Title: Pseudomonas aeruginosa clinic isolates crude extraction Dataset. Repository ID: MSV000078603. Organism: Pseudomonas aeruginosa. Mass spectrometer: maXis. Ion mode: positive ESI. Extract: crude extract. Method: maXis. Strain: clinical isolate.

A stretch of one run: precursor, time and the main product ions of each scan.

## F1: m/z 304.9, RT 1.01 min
83.2 9
135.8 9
156.0 9
170.0 9
190.9 13
209.9 16
210.9 9
215.9 10
227.9 92
228.9 15
237.9 71
243.9 9
245.9 51
247.9 8
255.9 13
263.9 100
264.9 12
288.1 9

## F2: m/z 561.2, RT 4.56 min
233.2 18
332.2 15
334.0 16
360.9 11
363.6 11
391.9 11
402.5 12
403.3 12
409.8 12
422.2 11
432.0 11
441.7 12
469.6 12
495.4 12
498.5 14
547.2 15
559.2 24
561.2 100

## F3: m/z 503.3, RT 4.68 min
49.2 4
102.3 3
130.0 3
159.1 4
168.1 3
242.1 5
243.2 4
244.2 85
245.2 19
246.1 9
247.1 4
258.1 11
260.2 100
261.2 15
262.2 11
322.1 3
324.9 3
371.4 6

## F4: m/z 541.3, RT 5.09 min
63.0 25
65.2 18
144.4 20
151.0 26
228.1 17
260.2 78
282.1 100
283.1 21
286.2 48
321.2 19
322.1 23
337.0 18
365.2 18
409.2 17
414.5 20
428.8 31
446.8 27
513.1 33

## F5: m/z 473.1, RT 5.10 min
260.2 3
282.1 3
308.8 2
409.2 100
410.2 20
411.2 4
473.1 64

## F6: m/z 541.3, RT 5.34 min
260.2 9
261.2 3
270.2 19
271.2 3
280.1 2
280.2 4
281.2 3
282.1 100
283.1 14
284.1 3
286.2 23
300.1 2
428.8 4

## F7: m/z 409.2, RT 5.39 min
98.0 13
105.1 11
173.0 12
226.9 11
251.5 11
274.9 16
307.4 11
321.2 26
321.4 14
322.2 15
323.2 11
339.2 43
343.2 17
350.9 19
357.2 17
368.9 19
370.9 13
409.2 100

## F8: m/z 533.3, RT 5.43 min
260.2 15
261.2 4
270.2 19
271.2 21
272.2 3
274.2 100
275.2 18
276.2 2

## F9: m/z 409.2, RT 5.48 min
160.1 9
208.3 10
219.1 17
229.1 13
274.9 12
295.6 10
314.8 11
321.2 26
334.9 19
339.2 33
340.2 14
352.9 19
357.2 14
359.2 14
369.2 10
370.9 11
390.2 10
409.2 100

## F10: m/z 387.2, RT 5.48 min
55.1 8
101.1 8
175.0 100
176.0 20
231.1 29
237.1 11
243.1 10
275.1 9
298.1 11
316.1 24
318.1 9
318.9 8
331.1 30
332.1 11
334.1 22
352.1 9
377.0 13
387.3 8

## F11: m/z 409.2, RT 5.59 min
261.9 12
272.5 12
272.9 12
274.9 19
277.9 15
317.7 12
321.2 19
332.8 19
334.8 26
339.2 100
340.2 14
352.9 13
353.5 12
353.9 16
357.2 17
362.6 15
370.9 20
409.2 45

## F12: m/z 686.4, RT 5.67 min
131.6 6
140.8 6
184.6 6
191.5 7
196.2 6
241.3 7
257.0 6
270.2 82
271.2 21
272.2 100
273.2 29
274.2 12
316.2 6
478.8 6
506.8 6
526.8 6
533.3 6
661.7 7

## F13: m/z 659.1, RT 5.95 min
197.0 12
198.0 3
200.0 3
210.0 3
279.1 6
280.1 4
281.1 100
282.1 27
367.2 3
401.0 3
489.2 3
513.1 3
514.1 3
546.1 3
573.1 3
657.1 4
659.1 28
659.3 9

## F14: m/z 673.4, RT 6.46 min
173.0 3
286.2 3
288.2 3
314.2 4
315.1 11
315.2 2
316.1 4
373.8 3
381.2 17
382.3 4
385.2 3
401.0 3
503.2 28
504.2 4
527.3 11
528.3 4
529.3 4
673.4 100

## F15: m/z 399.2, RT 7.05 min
50.0 12
131.7 12
159.0 59
179.1 12
185.0 25
203.0 22
227.1 20
231.2 14
237.1 15
255.1 18
272.5 12
293.4 12
311.3 30
313.2 18
336.4 13
338.9 12
339.4 13
399.3 100

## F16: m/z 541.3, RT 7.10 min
134.9 8
211.1 29
225.1 21
226.1 9
255.1 8
270.3 9
286.2 10
299.1 9
357.2 26
358.2 10
371.2 29
372.2 15
395.3 51
396.3 17
462.3 8
468.4 8
539.3 17
541.3 100

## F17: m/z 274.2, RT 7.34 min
51.5 11
56.1 13
125.6 11
146.1 12
159.1 38
160.1 17
163.0 10
172.1 16
175.1 78
176.1 17
179.1 11
188.1 19
195.9 11
202.1 11
258.1 11
270.4 11
272.2 69
274.2 100

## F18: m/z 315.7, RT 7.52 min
77.8 28
139.0 29
146.1 35
156.8 27
170.1 36
174.1 35
175.1 100
188.1 46
203.0 30
232.8 28
237.1 41
246.4 28
266.8 30
270.3 27
281.1 29
294.9 32
304.6 29
313.2 43

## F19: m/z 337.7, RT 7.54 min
88.3 46
104.8 49
125.5 52
136.0 48
148.2 45
188.9 46
193.0 74
208.9 50
239.1 100
257.1 77
258.1 47
267.2 53
278.9 45
284.9 82
285.1 45
290.9 46
293.6 49
296.1 47

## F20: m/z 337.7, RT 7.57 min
89.1 23
136.9 34
154.9 23
180.0 41
192.9 35
199.1 23
216.0 39
219.9 23
229.0 24
239.1 46
252.9 24
257.1 100
267.2 27
275.1 46
290.9 28
296.9 32
312.9 33
319.1 33

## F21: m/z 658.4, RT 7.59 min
58.1 19
121.0 27
164.0 37
340.9 18
379.5 19
415.2 27
450.8 18
495.4 44
517.4 100
518.4 60
519.4 27
535.4 34
544.3 19
615.3 84
616.4 47
640.4 42
641.4 23
658.4 66

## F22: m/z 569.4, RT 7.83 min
66.4 15
117.1 15
225.1 23
286.2 15
287.2 14
288.4 13
297.2 14
299.1 14
313.1 14
358.2 19
385.2 22
412.2 13
423.3 45
432.7 14
435.8 14
445.7 15
535.3 16
569.3 100

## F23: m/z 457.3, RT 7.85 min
118.5 21
165.5 14
175.1 17
214.1 18
226.4 14
241.2 15
259.9 14
285.1 13
292.0 14
313.1 15
313.2 21
326.1 16
370.0 15
374.2 15
375.3 14
428.8 14
453.5 16
457.3 100

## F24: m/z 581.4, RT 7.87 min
169.0 13
220.3 9
237.1 10
239.2 29
251.1 10
302.2 9
385.2 46
435.3 53
436.3 20
438.3 10
439.2 16
439.7 10
482.0 9
537.3 10
563.3 31
564.4 21
579.6 9
581.4 100

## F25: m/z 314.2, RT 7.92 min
58.1 11
77.0 14
111.9 11
146.1 25
147.1 11
151.1 12
158.1 12
159.1 12
174.0 31
175.1 100
186.0 13
188.1 44
189.1 18
227.1 12
228.9 11
258.2 11
298.1 11
314.2 76

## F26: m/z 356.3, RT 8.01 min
97.1 7
99.1 6
148.1 6
154.0 7
172.1 6
174.9 6
189.0 7
240.9 6
255.8 7
257.0 9
258.2 6
278.9 6
284.6 8
288.1 8
300.4 7
354.3 12
356.0 7
356.3 100

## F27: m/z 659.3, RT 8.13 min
138.1 6
218.1 6
246.1 9
297.2 6
316.4 7
357.4 8
374.2 7
412.2 7
423.3 8
447.3 6
456.6 8
505.1 7
542.8 6
579.8 6
652.1 7
659.1 8
659.3 100
659.5 7

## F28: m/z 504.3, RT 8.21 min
166.0 8
234.1 11
236.1 17
237.1 11
252.1 17
254.1 17
284.9 10
304.9 9
315.5 8
351.9 8
359.4 8
391.6 9
392.2 11
414.5 8
444.3 27
445.3 9
502.3 9
504.3 100

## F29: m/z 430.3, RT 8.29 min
112.3 5
117.9 4
133.1 4
146.1 5
159.7 4
164.3 4
192.9 4
236.9 4
244.1 5
288.1 4
312.2 6
313.2 6
318.2 40
319.2 16
374.2 5
427.3 6
428.3 7
430.3 100

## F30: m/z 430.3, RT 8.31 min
99.9 5
109.0 6
146.7 6
186.5 6
213.1 5
250.7 6
255.2 5
262.1 10
267.0 7
273.1 8
281.0 8
300.2 6
318.2 63
319.2 15
374.2 5
399.1 6
421.0 6
430.3 100
